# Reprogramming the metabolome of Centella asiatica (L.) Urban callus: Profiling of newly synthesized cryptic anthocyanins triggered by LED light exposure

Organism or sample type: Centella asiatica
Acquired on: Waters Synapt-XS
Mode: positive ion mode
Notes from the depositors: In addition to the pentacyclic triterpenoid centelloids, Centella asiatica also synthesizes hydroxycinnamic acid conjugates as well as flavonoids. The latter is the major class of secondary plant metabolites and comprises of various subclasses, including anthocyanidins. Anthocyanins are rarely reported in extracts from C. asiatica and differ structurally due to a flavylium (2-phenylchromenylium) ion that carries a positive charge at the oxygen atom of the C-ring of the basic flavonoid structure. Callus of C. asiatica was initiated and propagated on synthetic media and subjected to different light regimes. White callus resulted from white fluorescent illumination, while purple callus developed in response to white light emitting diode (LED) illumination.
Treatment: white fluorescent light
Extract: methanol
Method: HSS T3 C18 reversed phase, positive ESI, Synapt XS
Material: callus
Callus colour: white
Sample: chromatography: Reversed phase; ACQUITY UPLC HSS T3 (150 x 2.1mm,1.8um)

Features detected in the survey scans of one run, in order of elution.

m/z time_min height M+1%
401.142 9.03 2.5e2 -
365.210 9.04 4.8e2 -
213.177 9.04 3.5e2 -
401.210 9.04 6.0e2 30
537.170 9.04 3.9e2 -
656.304 9.05 4.3e2 36
779.268 9.05 2.7e2 48
341.164 9.06 7.0e2 -
353.166 9.06 6.7e2 38
584.701 9.06 5.4e2 91
573.230 9.06 2.6e2 -
584.685 9.06 7.4e2 58
219.120 9.06 7.0e2 -
568.282 9.06 5.1e2 34
464.319 9.06 3.7e2 30
568.300 9.06 3.0e2 -
383.198 9.06 2.8e2 -
371.177 9.06 7.7e2 30
661.262 9.06 6.5e2 36
535.258 9.06 4.3e2 -
639.275 9.06 4.0e2 -
661.289 9.06 3.4e2 36
464.307 9.07 3.3e2 -
280.118 9.07 3.5e2 -
153.139 9.07 2.9e2 -
438.249 9.08 3.8e2 -
443.221 9.08 3.4e2 -
548.158 9.08 3.0e2 -
686.327 9.08 2.7e2 -
231.068 9.08 2.6e2 -
354.308 9.09 3.1e2 -
341.169 9.09 2.6e2 -
375.210 9.09 6.7e2 -
509.132 9.09 6.1e2 -
317.087 9.09 4.4e2 -
478.302 9.09 3.1e2 -
361.186 9.11 4.8e2 27
493.148 9.11 3.5e2 -
464.281 9.11 3.2e2 -
737.302 9.12 4.3e2 -
722.326 9.12 2.6e2 -
690.306 9.12 4.4e2 -
288.079 9.12 3.1e2 -
354.311 9.12 2.8e2 -
1043.312 9.13 4.0e2 -
395.224 9.13 2.7e2 -
1206.485 9.13 2.4e2 -
222.095 9.13 6.6e2 -
765.229 9.13 3.8e2 -
464.284 9.13 3.3e2 -
747.210 9.13 3.2e2 36
1208.315 9.13 2.4e2 -
1367.417 9.13 2.4e2 -
1208.342 9.13 4.4e2 -
1208.393 9.13 4.1e2 40
625.165 9.14 4.4e2 33
442.141 9.15 7.4e2 -
224.146 9.15 4.3e2 -
750.328 9.15 4.5e2 -
1222.400 9.15 2.4e2 71
365.186 9.16 5.8e2 24
480.284 9.16 4.8e2 -
411.123 9.16 4.1e2 -
737.293 9.16 3.2e2 -
737.316 9.16 2.9e2 -
480.279 9.16 4.7e2 51
313.132 9.16 3.3e2 -
625.155 9.16 2.7e2 -
290.111 9.17 7.0e2 22
490.267 9.17 3.3e2 -
458.180 9.17 2.7e2 -
501.182 9.17 2.6e2 40
548.152 9.17 2.5e2 -
313.128 9.17 3.5e2 34
501.173 9.19 2.6e2 -
688.296 9.19 7.3e2 39
906.401 9.20 2.8e2 36
747.233 9.21 5.2e2 44
690.311 9.21 7.6e2 54
419.205 9.21 5.9e2 -
598.299 9.21 5.1e2 42
441.132 9.21 4.1e2 34
371.178 9.21 3.8e2 -
231.091 9.21 3.4e2 -
293.207 9.21 2.5e2 -
599.288 9.21 2.4e2 -
205.099 9.21 3.2e2 -
429.139 9.21 3.0e2 -
330.138 9.21 2.7e2 -
429.130 9.21 2.6e2 -
465.173 9.21 2.5e2 -
603.246 9.22 4.3e2 -
251.146 9.22 3.4e2 -
224.145 9.22 2.9e2 -
669.291 9.22 2.3e2 49
691.267 9.22 3.9e2 -
686.316 9.22 5.4e2 41
412.250 9.22 2.6e2 -
181.062 9.23 2.6e2 -
691.291 9.23 4.1e2 51
936.419 9.24 6.4e2 50
937.384 9.24 2.9e2 -
387.138 9.24 4.1e2 -
620.200 9.24 2.8e2 -
505.159 9.24 2.7e2 -
451.144 9.25 3.0e2 -
627.396 9.25 2.4e2 -
548.158 9.25 4.2e2 -
798.269 9.25 2.5e2 -
937.411 9.26 3.1e2 -
442.212 9.26 6.1e2 -
688.297 9.27 9.0e2 33
689.281 9.27 2.8e2 -
383.204 9.27 2.3e2 -
401.213 9.27 4.7e2 34
421.131 9.27 3.0e2 39
187.145 9.27 2.6e2 -
401.206 9.27 4.0e2 40
200.004 9.27 3.7e2 -
505.148 9.27 2.9e2 60
587.189 9.28 2.7e2 33
431.262 9.28 5.0e2 62
861.521 9.28 3.8e2 66
720.302 9.28 2.8e2 -
407.126 9.28 2.8e2 21
747.241 9.29 3.6e2 31
548.667 9.29 2.9e2 -
730.232 9.29 2.8e2 41
751.343 9.29 2.6e2 -
457.195 9.29 4.8e2 -
452.249 9.29 3.7e2 -
906.388 9.29 2.6e2 -
587.177 9.29 2.6e2 35
291.089 9.29 2.5e2 -
690.300 9.29 7.2e2 -
457.205 9.29 5.1e2 -
429.141 9.29 2.5e2 -
729.224 9.30 6.5e2 -
513.182 9.30 3.2e2 33
194.132 9.30 3.1e2 -
597.368 9.30 2.5e2 -
531.192 9.30 8.0e2 40
513.174 9.30 3.6e2 -
502.178 9.30 2.6e2 44
690.324 9.30 8.3e2 -
280.118 9.30 2.6e2 -
501.179 9.31 9.0e2 30
484.168 9.31 4.4e2 31
588.153 9.32 3.7e2 -
419.199 9.32 2.6e2 33
224.146 9.33 5.1e2 -
537.161 9.33 3.5e2 27
537.181 9.33 2.9e2 47
568.163 9.33 5.0e2 -
535.142 9.34 3.5e2 -
423.122 9.34 4.6e2 -
535.152 9.35 3.0e2 -
569.179 9.35 2.9e2 -
423.126 9.36 6.0e2 -
720.320 9.36 5.9e2 42
569.171 9.36 3.5e2 -
484.290 9.36 4.1e2 -
721.317 9.36 2.5e2 -
720.347 9.36 4.7e2 49
505.167 9.37 5.3e2 24
462.299 9.37 4.5e2 -
339.147 9.37 3.6e2 -
484.282 9.37 3.1e2 45
691.320 9.37 3.4e2 -
341.188 9.37 2.4e2 -
617.199 9.38 7.9e2 40
389.187 9.38 2.8e2 -
437.144 9.38 5.8e2 37
171.096 9.38 2.6e2 -
618.214 9.38 2.6e2 -
325.131 9.38 4.0e2 -
553.334 9.38 3.9e2 31
401.193 9.38 2.4e2 -
343.143 9.39 8.2e2 -
481.161 9.39 2.6e2 39
514.181 9.40 8.3e2 34
481.150 9.40 2.7e2 -
1061.372 9.40 2.4e2 45
280.121 9.40 2.4e2 -
353.165 9.41 7.8e2 -
365.212 9.41 5.7e2 -
439.191 9.41 7.9e2 -
660.263 9.41 3.7e2 -
436.250 9.41 3.6e2 -
861.352 9.41 2.9e2 51
435.246 9.41 2.7e2 -
452.286 9.42 5.6e2 32
399.199 9.42 4.7e2 24
660.237 9.42 3.8e2 -
595.344 9.42 3.3e2 -
882.896 9.42 2.6e2 -
812.407 9.43 2.9e2 -
171.160 9.43 2.5e2 -
883.570 9.44 3.1e2 -
323.149 9.45 3.2e2 -
